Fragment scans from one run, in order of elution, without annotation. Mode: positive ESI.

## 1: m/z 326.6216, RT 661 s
[186.2064, 999] [184.1819, 111]

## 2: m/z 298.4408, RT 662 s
[292.8656, 244] [281.1848, 181] [279.1734, 999] [263.1156, 164] [243.1760, 327] [233.2014, 432] [212.1781, 154] [173.1440, 186] [128.1153, 158] [121.9647, 221]

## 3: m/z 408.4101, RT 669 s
[390.2302, 105] [381.1219, 101] [378.2933, 94] [377.1701, 407] [376.1822, 999] [220.0423, 105] [177.9802, 797] [148.9594, 84] [148.0103, 84] [145.9266, 126]

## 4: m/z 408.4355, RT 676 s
[381.2451, 106] [377.1671, 347] [376.1766, 999] [347.0595, 87] [319.1432, 90] [258.0488, 70] [179.0492, 89] [177.9764, 543] [148.0306, 155] [145.9885, 193]

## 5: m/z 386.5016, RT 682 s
[370.1289, 30] [369.2250, 168] [368.2234, 999] [355.2069, 103] [354.2080, 657] [337.1456, 38] [336.1835, 87] [319.1550, 34] [239.2030, 42]

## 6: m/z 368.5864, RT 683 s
[336.1894, 545] [319.2023, 298] [318.2017, 158] [293.1974, 172] [291.1725, 150] [241.1473, 217] [239.1797, 999] [223.1596, 148] [201.1615, 412] [168.1271, 182]

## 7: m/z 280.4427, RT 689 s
[264.1925, 190] [263.2080, 999] [246.1586, 117] [245.1849, 908] [179.1214, 79] [175.1102, 95] [165.1797, 65] [163.1254, 78] [161.1562, 85] [151.1701, 60]

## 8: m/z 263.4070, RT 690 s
[245.2012, 999] [189.1051, 112] [175.0811, 123] [165.1461, 84] [163.1283, 149] [147.0814, 186] [137.1133, 124] [135.1497, 169] [121.0760, 99] [109.1116, 121]

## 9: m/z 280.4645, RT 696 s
[264.1568, 151] [263.1748, 999] [246.2270, 102] [245.1879, 830] [189.1128, 70] [179.1685, 73] [165.1789, 90] [161.1310, 86] [149.1607, 107] [135.1727, 73]

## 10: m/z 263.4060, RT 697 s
[245.1516, 999] [189.1330, 140] [175.1741, 163] [163.1165, 120] [161.1641, 83] [147.1329, 124] [135.1615, 109] [133.1303, 103] [109.0590, 78] [107.0670, 94]

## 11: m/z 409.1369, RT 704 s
[391.2290, 263] [378.1160, 175] [377.1630, 307] [376.1825, 999] [347.1213, 145] [309.1646, 181] [267.1238, 548] [239.0341, 130] [227.1185, 188] [177.9907, 369]

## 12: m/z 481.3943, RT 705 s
[465.2816, 952] [421.1143, 525] [295.1181, 247] [294.0305, 304] [293.0846, 799] [283.1351, 875] [240.1852, 528] [181.0833, 223] [180.0244, 192] [152.0262, 999]

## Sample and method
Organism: Fungi
MS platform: amaZon X
Preparation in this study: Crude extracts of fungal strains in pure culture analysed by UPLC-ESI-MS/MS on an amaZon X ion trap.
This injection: setting: root endosphere isolate; method: UPLC-ESI-MS/MS, amaZon X; material: crude extract of pure fungal culture
Study: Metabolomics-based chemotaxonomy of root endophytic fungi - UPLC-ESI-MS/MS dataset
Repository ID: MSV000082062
